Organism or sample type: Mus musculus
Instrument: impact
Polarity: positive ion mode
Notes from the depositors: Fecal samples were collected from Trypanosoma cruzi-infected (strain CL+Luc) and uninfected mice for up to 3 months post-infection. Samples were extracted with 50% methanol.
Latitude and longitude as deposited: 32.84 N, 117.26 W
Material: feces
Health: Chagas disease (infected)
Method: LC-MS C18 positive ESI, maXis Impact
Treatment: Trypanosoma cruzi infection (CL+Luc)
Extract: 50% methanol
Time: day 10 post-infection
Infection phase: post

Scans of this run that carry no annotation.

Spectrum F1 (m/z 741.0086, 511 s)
87.0488	27%
99.0853	34%
103.0419	25%
108.0905	19%
115.0794	22%
117.0951	100%
157.1064	22%
157.1272	25%
175.1368	78%
186.1275	33%
205.1111	15%
233.1768	39%
263.1527	14%
291.2184	17%
313.2007	16%
331.2123	19%
361.1838	26%
371.2396	19%
389.2530	47%
390.2560	15%
419.2258	26%
429.2880	14%
438.2902	19%
447.2913	46%
448.2981	14%
477.2690	36%
505.3322	24%
535.3105	36%
563.3735	31%
593.3469	35%
651.3910	21%
679.4564	18%
709.4401	24%
710.4290	18%
737.4875	60%
738.4686	17%

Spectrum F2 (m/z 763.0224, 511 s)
81.0353	23%
99.0847	29%
103.0434	40%
108.0894	28%
115.0780	33%
117.0950	100%
133.0892	15%
157.1085	24%
157.1253	29%
175.1356	75%
186.1278	40%
215.1481	19%
233.1776	40%
331.2119	23%
347.1698	14%
371.2454	15%
389.2518	37%
405.2133	29%
447.2910	32%
448.2960	14%
463.2520	20%
505.3303	32%
521.3039	22%
563.3796	15%
579.3318	26%
637.3710	26%
679.4492	12%
695.4215	24%
696.4228	22%
753.4574	37%
754.4623	12%
759.0079	15%
759.5176	70%
759.8517	23%
760.0151	56%
760.5264	17%

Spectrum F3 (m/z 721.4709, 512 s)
99.0844	2%
103.0428	2%
108.0899	1%
115.0778	1%
117.0949	5%
157.1082	1%
157.1250	2%
161.0860	1%
175.1361	4%
179.1010	1%
186.1272	2%
233.1778	3%
291.2222	1%
313.2040	2%
317.1558	1%
331.2119	1%
371.2414	1%
375.1994	2%
389.2512	3%
433.2421	3%
447.2895	2%
448.2928	1%
491.2839	2%
505.3361	2%
549.3240	2%
563.3723	1%
607.3676	2%
665.4077	2%
666.4168	1%
692.4741	1%
692.9655	1%
718.1205	1%
718.2217	1%
718.4562	2%
719.4461	1%
721.4724	100%

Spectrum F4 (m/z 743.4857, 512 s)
87.0487	2%
99.0848	2%
103.0425	2%
108.0902	1%
115.0799	2%
117.0952	6%
133.0899	1%
157.1068	4%
157.1257	2%
175.1360	4%
177.1173	1%
186.1276	3%
205.1130	2%
215.1473	2%
233.1775	3%
313.2013	2%
331.2104	1%
361.1832	1%
371.2443	1%
389.2509	4%
390.2567	1%
419.2266	2%
447.2912	4%
477.2687	3%
505.3327	3%
535.3115	3%
563.3798	2%
593.3525	2%
621.4183	1%
651.3849	3%
652.3993	1%
709.4323	3%
710.4380	2%
743.4859	100%

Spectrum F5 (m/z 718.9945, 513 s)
87.0487	16%
99.0862	14%
103.0433	27%
108.0896	19%
115.0780	19%
117.0949	100%
133.0893	12%
157.1096	29%
157.1253	40%
161.0861	14%
175.1372	69%
186.1273	36%
215.1478	17%
219.1255	12%
233.1794	42%
255.1563	14%
291.2180	12%
313.2018	22%
331.2113	13%
375.1996	47%
389.2528	45%
390.2622	13%
433.2413	28%
447.2953	42%
491.2823	24%
505.3384	22%
549.3187	31%
563.3748	23%
607.3655	34%
665.4101	28%
692.4693	36%
692.9714	13%
715.4775	36%
715.9685	24%

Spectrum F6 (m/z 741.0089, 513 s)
87.0499	25%
99.0853	22%
103.0441	17%
115.0788	20%
117.0948	69%
147.0697	18%
157.1065	35%
157.1256	29%
175.1368	100%
186.1292	35%
205.1070	17%
215.1493	19%
233.1761	40%
331.2106	24%
361.1873	17%
371.2399	18%
389.2518	47%
419.2270	27%
438.2857	18%
447.2965	46%
448.2910	18%
467.3109	24%
477.2711	20%
496.3292	15%
505.3354	28%
535.3074	36%
563.3707	18%
593.3468	28%
651.3853	31%
679.4489	21%
683.7789	15%
709.4372	23%
737.0048	16%
737.5005	58%
737.9984	42%
738.5003	30%

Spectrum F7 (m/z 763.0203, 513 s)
81.0340	5%
99.0847	8%
103.0423	5%
115.0784	13%
117.0948	25%
131.0733	6%
133.0903	6%
157.1256	16%
159.1431	6%
175.1359	31%
186.1287	5%
233.1790	13%
313.2013	8%
347.1714	7%
389.2574	12%
405.2126	9%
447.2917	10%
463.2603	7%
464.2555	5%
496.3292	8%
505.3338	7%
521.2930	7%
579.3358	9%
637.3834	7%
679.4572	6%
695.4216	8%
729.4907	5%
753.4564	11%
754.4551	8%
759.0096	22%
759.5098	100%
759.8520	9%
760.0138	63%
760.1884	10%
760.5191	21%
761.0226	7%

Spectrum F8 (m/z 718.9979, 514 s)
81.0357	10%
99.0836	30%
103.0425	23%
108.0906	25%
115.0802	20%
117.0952	100%
137.1111	10%
157.1092	33%
161.0850	16%
175.1368	89%
179.1004	10%
186.1283	32%
233.1788	29%
313.2068	11%
371.2427	17%
375.2034	25%
389.2521	29%
433.2443	36%
447.2966	38%
448.3011	11%
491.2804	42%
505.3344	21%
549.3253	38%
563.3715	12%
607.3683	35%
608.3752	18%
659.1005	13%
664.4431	11%
665.4038	30%
692.4659	17%
692.9751	15%
715.4783	37%
715.9700	12%
716.4830	13%
717.4579	16%

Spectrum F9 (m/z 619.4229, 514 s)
89.0633	40%
99.0835	34%
108.0892	34%
115.0812	30%
117.0955	100%
133.0900	36%
157.1270	26%
175.1363	66%
221.1396	20%
313.2045	56%
331.2130	42%
389.2508	55%
393.2103	20%
426.2556	22%
429.2856	20%
433.2686	24%
447.2952	50%
448.2989	26%
487.3189	20%
505.3383	59%
539.3008	31%
561.3721	21%
563.3719	30%
583.3876	27%
616.0646	49%
616.7244	21%
617.3781	25%
617.4330	24%

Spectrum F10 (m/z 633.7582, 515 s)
89.0647	27%
99.0844	15%
115.0788	17%
117.0951	90%
133.0907	19%
157.1075	18%
157.1258	18%
175.1375	35%
177.1182	14%
186.1282	16%
233.1773	26%
255.1626	18%
313.2027	30%
331.2124	35%
371.2426	30%
389.2548	71%
390.2580	22%
447.2943	100%
448.2934	21%
505.3345	68%
506.3319	17%
525.2861	15%
563.3771	48%
564.3788	16%
576.0525	22%
576.3788	21%
619.4067	14%
621.4166	56%
622.4136	13%
630.4045	31%
630.7367	16%
631.4052	21%

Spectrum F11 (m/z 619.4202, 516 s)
87.0462	19%
89.0630	29%
117.0941	100%
133.0912	41%
144.0819	18%
157.1266	27%
166.0969	27%
175.1362	54%
177.1178	21%
233.1783	35%
313.1995	30%
389.2546	57%
445.2805	28%
447.2973	61%
455.2751	29%
455.7806	24%
481.2648	27%
484.2942	24%
503.3224	22%
505.3354	47%
513.3172	34%
539.3023	26%
542.3404	18%
561.3718	24%
561.7268	19%
563.3756	22%
597.3439	27%
598.3519	32%
616.0593	28%
616.4033	23%
617.4078	32%

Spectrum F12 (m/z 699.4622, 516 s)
87.0488	2%
89.0645	1%
99.0846	2%
117.0594	2%
117.0952	6%
133.0887	3%
144.0801	1%
157.1079	2%
157.1250	2%
175.1369	5%
177.1150	1%
186.1270	2%
233.1774	3%
313.2007	1%
331.1787	1%
331.2115	2%
389.2184	2%
389.2491	2%
447.2577	3%
447.2938	2%
505.3011	2%
505.3306	2%
563.3427	2%
563.3705	2%
609.3848	1%
621.3885	2%
622.3965	2%
639.4219	1%
639.7584	2%
640.0928	1%
670.4557	1%
670.9618	2%
671.4617	1%
679.4183	3%
697.7603	2%
699.4604	100%

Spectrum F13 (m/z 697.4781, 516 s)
87.0496	34%
99.0849	49%
108.0891	18%
115.0789	30%
117.0588	35%
117.0953	100%
133.0880	34%
144.0802	23%
157.1044	20%
157.1255	34%
175.1028	32%
175.1373	93%
233.1787	46%
255.1601	25%
313.1966	19%
331.1780	20%
331.2131	20%
389.2140	33%
389.2522	42%
447.2605	41%
505.3006	18%
505.3393	23%
563.3560	31%
621.3773	30%
622.3898	20%
635.4031	17%
639.7570	18%
670.4604	42%
670.9611	36%
679.4224	20%
680.4317	21%
694.1187	25%
694.4382	18%
694.4633	23%
695.4517	25%
695.9723	28%

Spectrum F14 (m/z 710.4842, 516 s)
59.0539	15%
99.0858	24%
103.0418	26%
115.0780	34%
117.0947	100%
133.0907	26%
157.1065	20%
157.1277	33%
175.1355	58%
177.1128	20%
233.1775	35%
313.1976	25%
331.2174	15%
357.1909	15%
389.2543	25%
433.2469	24%
447.2939	24%
505.3355	26%
536.3420	16%
549.3362	29%
563.3825	16%
593.3784	17%
607.3677	17%
649.4283	18%
651.4374	18%
654.1035	14%
654.4338	33%
665.4123	26%
684.4414	24%
706.9597	45%
707.4659	74%
707.9752	29%
708.1274	17%
708.4810	44%
708.7712	14%

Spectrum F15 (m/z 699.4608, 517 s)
87.0485	1%
89.0638	1%
99.0843	2%
115.0795	1%
117.0589	2%
117.0946	7%
133.0894	1%
144.0833	1%
157.1099	1%
157.1251	2%
175.1364	4%
177.1177	1%
186.1278	1%
313.2035	1%
331.1789	1%
331.2127	2%
371.2419	1%
389.2168	3%
389.2493	3%
419.2595	1%
447.2567	3%
447.2910	3%
505.3040	3%
563.3443	3%
621.3811	2%
639.4254	1%
639.7599	2%
670.4613	2%
670.9572	2%
671.4686	1%
679.4282	3%
680.4318	1%
696.4759	1%
697.0899	1%
697.4135	1%
699.4607	100%

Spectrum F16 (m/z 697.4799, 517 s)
87.0481	16%
89.0633	18%
99.0847	29%
115.0806	26%
117.0579	28%
117.0943	100%
133.0895	16%
157.1065	22%
157.1229	30%
175.1366	77%
177.1156	16%
186.1123	18%
233.1785	58%
291.2179	16%
313.2029	29%
331.1714	20%
331.2132	31%
371.2432	19%
389.2154	32%
389.2530	35%
447.2565	35%
447.2937	34%
505.3010	59%
506.3289	18%
563.3414	40%
563.3808	30%
621.3831	26%
639.4188	21%
639.7592	16%
670.4529	48%
670.9678	29%
677.4095	15%
679.4197	40%
680.4257	19%
694.4580	15%
695.4362	15%

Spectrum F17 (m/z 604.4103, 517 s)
87.0478	22%
115.0792	22%
117.0947	81%
133.0898	63%
157.1048	22%
157.1264	21%
175.1343	45%
177.1151	23%
233.1765	35%
255.1567	21%
313.1960	28%
331.2081	24%
369.3556	39%
389.2537	100%
390.2511	21%
429.2862	21%
437.2383	48%
447.2955	57%
448.2985	22%
451.2177	21%
462.2887	39%
491.3077	29%
495.2773	22%
505.3367	54%
520.3212	22%
549.3448	25%
549.8414	32%
553.3243	28%
554.3261	22%
563.3815	23%
601.4078	24%
601.7209	23%

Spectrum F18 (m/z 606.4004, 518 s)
99.0844	5%
117.0958	10%
133.0903	5%
166.0954	6%
175.1358	7%
177.1158	4%
313.1986	4%
331.2120	4%
369.3533	4%
371.2415	5%
375.2177	4%
389.2487	11%
390.2589	3%
433.2625	7%
437.2402	3%
447.2919	13%
448.3001	3%
462.2785	6%
469.2837	3%
491.3107	4%
495.2801	5%
505.3361	9%
506.3395	3%
549.3359	5%
551.3746	4%
553.3218	5%
563.3747	6%
603.4042	7%
603.7084	3%
604.4084	6%
606.3951	100%

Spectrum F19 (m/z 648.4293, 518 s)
87.0495	5%
115.0768	6%
117.0954	13%
131.0727	5%
157.1265	7%
175.1377	8%
177.1158	5%
233.1792	6%
331.2095	4%
337.2379	4%
353.2292	5%
371.2412	4%
389.2505	10%
403.2461	6%
429.2718	4%
447.2942	12%
461.2687	4%
505.3371	6%
565.3633	4%
577.3656	4%
590.7305	9%
591.0651	4%
612.4122	36%
612.9211	13%
613.4134	9%
621.4075	5%
623.4207	4%
631.4003	4%
644.7430	10%
645.0772	54%
645.4179	39%
645.7459	11%
646.0837	11%
646.4161	6%
646.4815	6%
648.4251	100%

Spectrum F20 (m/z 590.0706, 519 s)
81.0347	29%
89.0644	36%
99.0836	22%
115.0800	24%
117.0950	100%
133.0885	62%
157.1072	29%
157.1253	26%
175.1353	68%
177.1176	23%
233.1777	36%
291.2196	24%
313.2021	54%
331.2092	36%
371.2369	30%
382.2279	23%
389.2493	83%
393.2111	25%
394.2184	24%
447.2928	82%
469.7863	22%
498.3102	24%
505.3354	66%
509.2948	42%
563.3745	50%
564.3826	26%
567.3391	62%

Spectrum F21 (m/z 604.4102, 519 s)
99.0867	23%
117.0954	54%
133.0930	28%
157.1252	23%
175.1362	49%
177.1177	18%
233.1729	26%
313.1964	29%
331.2096	31%
371.2355	25%
389.2527	75%
433.2658	22%
433.7647	23%
437.2400	41%
447.2930	100%
449.2864	17%
462.2814	18%
469.7696	16%
495.2816	31%
505.3358	50%
506.3362	26%
563.3746	24%
564.3831	17%
578.3667	18%
601.0523	42%
601.3906	39%
601.7283	25%

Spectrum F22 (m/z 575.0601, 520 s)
87.0491	22%
89.0635	33%
99.0841	22%
115.0792	52%
117.0941	96%
157.1080	29%
175.1359	42%
233.1780	33%
313.1983	41%
331.2116	47%
349.1863	40%
371.2454	23%
389.2498	100%
390.2578	42%
407.2219	48%
418.2583	24%
429.2858	31%
447.2901	81%
465.2630	31%
505.3330	86%
523.3149	22%
534.3369	23%
563.3751	53%
571.6967	25%
572.0387	53%
572.3726	47%

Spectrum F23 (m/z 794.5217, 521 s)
87.0480	3%
99.0843	3%
103.0431	2%
115.0792	2%
117.0945	5%
133.0900	1%
157.1081	2%
157.1254	2%
175.1357	5%
186.1282	4%
215.1506	2%
233.1786	4%
313.2032	2%
331.2137	2%
347.1700	1%
371.2422	1%
389.2492	3%
405.2134	2%
447.2956	5%
463.2525	2%
505.3362	3%
521.2949	3%
563.3729	2%
579.3365	3%
621.4203	2%
637.3780	3%
638.3893	1%
679.4623	2%
695.4209	4%
696.4182	1%
753.4584	3%
791.5101	2%
791.8497	2%
792.5218	2%
794.5206	100%

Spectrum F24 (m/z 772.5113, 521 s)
87.0484	2%
99.0834	2%
103.0425	2%
115.0793	2%
117.0946	7%
147.0686	2%
157.1081	3%
157.1257	3%
172.0950	1%
175.1367	4%
186.1291	3%
215.1479	1%
233.1787	3%
244.1699	1%
313.2003	2%
331.2107	3%
361.1851	2%
371.2467	1%
389.2526	4%
390.2576	1%
419.2281	3%
447.2956	4%
448.2992	1%
477.2689	2%
505.3336	2%
506.3378	1%
535.3096	3%
563.3789	2%
593.3503	3%
621.4163	1%
651.3946	2%
652.3984	1%
679.4578	1%
709.4397	3%
767.4734	3%
772.5071	100%

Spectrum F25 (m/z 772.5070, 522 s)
87.0481	2%
99.0846	2%
103.0433	3%
108.0896	1%
115.0783	2%
117.0947	7%
133.0907	1%
157.1093	2%
157.1273	3%
175.1376	4%
186.1276	4%
205.1099	1%
215.1483	1%
233.1779	4%
291.2202	2%
313.2036	2%
331.2117	2%
361.1852	2%
371.2452	2%
389.2520	3%
419.2244	2%
447.2939	5%
477.2679	2%
505.3349	3%
535.3120	3%
563.3828	2%
593.3568	2%
621.4164	1%
651.3914	3%
679.4545	1%
709.4366	4%
710.4488	1%
737.4977	1%
767.4787	2%
768.4800	1%
772.5085	100%

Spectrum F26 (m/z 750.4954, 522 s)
87.0493	2%
99.0843	2%
103.0423	1%
115.0798	1%
117.0952	7%
157.1057	1%
157.1269	3%
161.0853	1%
175.1366	5%
186.1277	2%
215.1505	2%
233.1797	2%
291.2215	1%
313.2009	2%
331.2116	2%
371.2404	2%
375.2006	2%
389.2535	3%
433.2390	3%
447.2936	3%
491.2898	2%
505.3311	3%
549.3301	3%
563.3776	1%
607.3685	3%
608.3705	1%
665.4178	3%
679.4538	1%
723.4465	3%
724.4496	1%
747.4797	7%
747.8217	8%
748.1573	7%
748.4857	4%
748.8318	2%
750.4949	100%

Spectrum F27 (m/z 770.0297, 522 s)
87.0493	29%
99.0848	36%
103.0426	34%
108.0899	17%
115.0789	31%
117.0946	100%
137.1107	16%
147.0714	17%
157.1078	27%
157.1254	24%
175.1367	74%
186.1282	25%
205.1119	18%
215.1501	19%
233.1789	40%
255.1615	14%
313.2006	34%
331.2125	17%
361.1818	26%
389.2541	35%
419.2272	34%
429.2878	13%
447.2929	43%
477.2698	30%
505.3381	44%
535.3110	23%
563.3756	17%
593.3560	17%
651.3919	42%
652.4020	16%
709.4357	33%
710.4371	18%
766.5141	48%
767.0275	18%
767.4860	50%
768.4803	27%

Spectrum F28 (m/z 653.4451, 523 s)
87.0486	27%
89.0625	30%
108.0902	29%
115.0802	23%
117.0953	88%
133.0902	100%
144.0815	55%
157.1223	30%
175.1358	81%
177.1156	58%
233.1790	48%
313.2033	26%
331.2150	26%
349.1859	33%
371.2461	50%
377.2131	22%
389.2509	73%
419.2606	23%
447.2900	39%
505.3369	31%
521.3198	23%
525.2919	35%
563.3910	26%
579.3680	33%
593.3922	22%
595.4003	48%
595.7310	84%
596.0661	34%
621.4275	37%
649.7530	23%
649.9255	27%
650.0909	96%
650.4175	72%
650.7520	25%
651.4268	52%

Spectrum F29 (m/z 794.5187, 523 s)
87.0491	1%
99.0838	4%
103.0439	2%
115.0797	3%
117.0948	10%
131.0739	1%
157.1069	5%
157.1257	3%
175.1372	5%
186.1294	6%
191.0951	2%
233.1777	4%
313.2025	2%
331.2135	2%
347.1690	2%
371.2402	2%
389.2534	4%
405.2114	2%
429.2831	1%
447.2910	5%
463.2499	2%
487.3314	1%
505.3369	3%
521.2968	2%
563.3725	2%
579.3391	4%
621.4126	1%
637.3823	2%
679.4517	2%
695.4207	4%
753.4639	4%
765.5275	2%
791.5001	3%
791.8480	3%
792.1929	2%
794.5206	100%

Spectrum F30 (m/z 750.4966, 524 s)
99.0849	2%
103.0430	2%
108.0909	1%
115.0796	2%
117.0959	5%
157.1085	3%
157.1259	3%
161.0859	2%
175.1358	4%
179.1003	1%
186.1259	2%
208.1223	1%
215.1492	1%
233.1766	2%
313.1994	2%
331.2101	2%
375.1988	2%
389.2535	3%
433.2426	3%
447.2979	4%
491.2831	3%
505.3353	2%
549.3268	2%
563.3776	1%
607.3700	3%
621.4208	1%
665.4101	3%
688.4668	1%
721.4924	1%
723.4543	3%
724.4586	1%
747.4883	7%
747.8207	9%
748.1564	6%
748.4941	2%
750.4959	100%

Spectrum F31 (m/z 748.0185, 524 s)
81.0349	11%
99.0841	18%
103.0428	32%
108.0928	15%
115.0772	13%
117.0948	75%
133.0898	16%
157.1253	31%
161.0825	17%
175.1364	58%
186.1281	35%
208.1225	12%
233.1789	43%
255.1619	13%
313.2056	11%
317.1636	11%
331.2124	13%
375.2104	16%
389.2508	36%
433.2458	20%
447.2969	32%
491.2848	23%
505.3385	18%
549.3202	18%
607.3700	17%
621.4125	12%
665.4104	15%
688.1266	15%
688.4668	17%
723.4517	22%
744.4972	21%
744.8473	79%
745.0119	13%
745.1847	100%
745.5142	73%
745.8492	36%

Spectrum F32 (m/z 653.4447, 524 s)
87.0492	22%
89.0630	17%
99.0846	28%
115.0787	38%
117.0957	100%
133.0905	32%
144.0812	19%
175.1371	72%
177.1166	22%
221.1415	18%
233.1790	30%
313.2039	19%
331.2111	16%
389.2565	56%
447.2972	49%
448.2661	18%
503.3161	19%
505.3358	40%
535.3383	20%
563.3839	52%
583.3363	17%
595.4063	31%
595.7402	25%
596.0612	28%
621.4119	22%
622.4111	19%
641.3786	29%
650.0878	49%
650.4241	30%
650.7535	23%
651.4191	34%

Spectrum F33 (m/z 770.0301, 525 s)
81.0343	10%
87.0471	11%
99.0859	17%
103.0429	25%
115.0805	11%
117.0948	85%
118.0984	11%
157.1070	20%
157.1263	27%
175.1365	55%
177.1182	14%
186.1296	16%
205.1104	13%
233.1786	27%
244.1702	12%
291.2198	13%
313.2044	14%
331.2119	10%
361.1863	9%
389.2557	22%
419.2292	22%
447.2904	33%
477.2669	18%
505.3352	31%
535.3093	16%
563.3802	12%
593.3548	10%
594.3525	9%
621.4373	12%
651.4000	20%
709.4352	16%
766.0168	35%
766.5217	100%
767.0255	36%
767.4781	27%
768.4810	18%

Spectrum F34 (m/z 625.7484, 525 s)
87.0491	6%
89.0640	4%
99.0834	5%
115.0783	7%
117.0958	13%
133.0905	8%
157.1252	5%
166.0961	5%
175.1356	13%
177.1158	4%
255.1592	5%
331.2110	4%
349.1867	4%
389.2552	8%
447.2924	11%
505.3355	9%
527.3195	3%
549.3484	4%
563.3786	5%
570.7219	4%
611.3563	4%
621.4202	6%
622.0281	3%
622.7165	7%
623.0489	9%
623.3959	10%
623.7149	6%
624.0443	5%
625.7458	100%

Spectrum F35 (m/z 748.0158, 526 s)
87.0472	12%
99.0855	17%
103.0422	11%
115.0800	16%
117.0956	55%
157.1268	21%
175.1373	47%
186.1276	10%
233.1777	20%
313.2054	10%
331.2133	17%
371.2449	10%
375.2029	13%
389.2563	21%
433.2465	19%
447.2961	20%
491.2830	19%
505.3275	14%
549.3262	19%
563.3799	11%
607.3716	18%
621.4180	13%
665.4137	19%
666.4192	10%
688.4573	14%
721.4915	10%
723.4519	19%
743.9969	12%
744.5026	34%
744.8449	94%
745.0071	21%
745.1210	12%
745.1808	100%
745.5148	83%
745.8468	30%
746.1799	16%

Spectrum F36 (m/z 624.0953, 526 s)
87.0473	24%
89.0647	36%
99.0849	25%
103.0433	24%
115.0803	34%
117.0941	74%
133.0901	68%
157.1259	44%
175.1361	46%
177.1167	32%
233.1796	21%
313.2005	27%
331.2072	29%
371.2377	32%
389.2538	58%
437.2370	21%
447.2960	60%
491.3128	21%
498.3075	21%
505.3348	34%
520.3287	21%
553.3257	29%
563.3784	31%
611.3668	39%
620.7421	43%
621.0692	39%
621.4151	43%
622.0311	100%
622.4135	23%

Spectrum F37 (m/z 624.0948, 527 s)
87.0480	32%
89.0650	34%
99.0856	44%
115.0798	24%
117.0952	100%
133.0913	52%
157.1284	37%
175.1369	38%
177.1163	33%
233.1800	40%
313.2016	31%
331.2126	29%
371.2416	25%
389.2527	81%
390.2579	20%
433.2775	26%
437.2374	35%
447.2958	64%
462.2824	21%
491.3084	19%
495.2736	33%
505.3375	60%
553.3208	21%
563.3744	26%
611.3558	36%
620.7424	21%
621.0753	38%
621.4077	38%
622.0283	81%

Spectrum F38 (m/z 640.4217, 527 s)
81.0348	3%
89.0657	4%
115.0794	4%
117.0944	14%
133.0903	7%
144.0795	3%
157.1264	4%
175.1355	6%
188.1056	3%
233.1799	5%
313.2026	6%
331.2115	8%
389.2533	9%
447.2924	13%
448.3004	5%
455.2797	4%
481.2590	4%
484.2932	4%
505.3349	13%
506.3372	4%
539.3095	4%
563.3729	8%
571.3548	3%
585.3898	4%
597.3432	5%
621.4191	7%
637.4014	6%
637.4321	8%
637.6859	4%
637.7340	5%
637.9394	4%
638.3837	6%
638.7189	6%
640.4203	100%

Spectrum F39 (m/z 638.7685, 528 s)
81.0359	23%
87.0474	32%
103.0432	23%
115.0797	41%
117.0951	95%
133.0903	55%
157.1251	25%
175.1375	59%
177.1143	26%
233.1781	35%
313.2031	36%
331.2140	34%
371.2389	29%
389.2516	98%
426.2551	30%
429.2822	30%
445.2763	27%
447.2944	100%
455.2793	24%
481.2628	38%
484.3033	32%
505.3315	54%
506.3385	27%
513.3140	43%
539.3063	47%
563.3802	56%
564.3820	26%
597.3422	46%
621.4117	34%
635.4215	53%
635.7422	25%
635.9078	24%

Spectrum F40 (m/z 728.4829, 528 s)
87.0481	2%
99.0844	2%
115.0795	2%
117.0587	2%
117.0952	7%
133.0903	1%
157.1075	3%
157.1237	2%
175.1373	5%
186.1285	3%
233.1778	2%
306.2822	2%
313.2045	2%
331.1779	1%
331.2168	1%
371.2419	1%
389.2176	3%
389.2520	3%
429.2840	1%
447.2587	3%
447.2975	5%
505.2968	3%
505.3383	3%
506.3427	1%
563.3424	2%
563.3767	2%
621.3846	3%
622.3873	1%
679.4253	3%
680.4299	1%
699.4802	2%
699.9858	1%
703.4589	2%
703.8000	1%
704.1271	2%
728.4821	100%
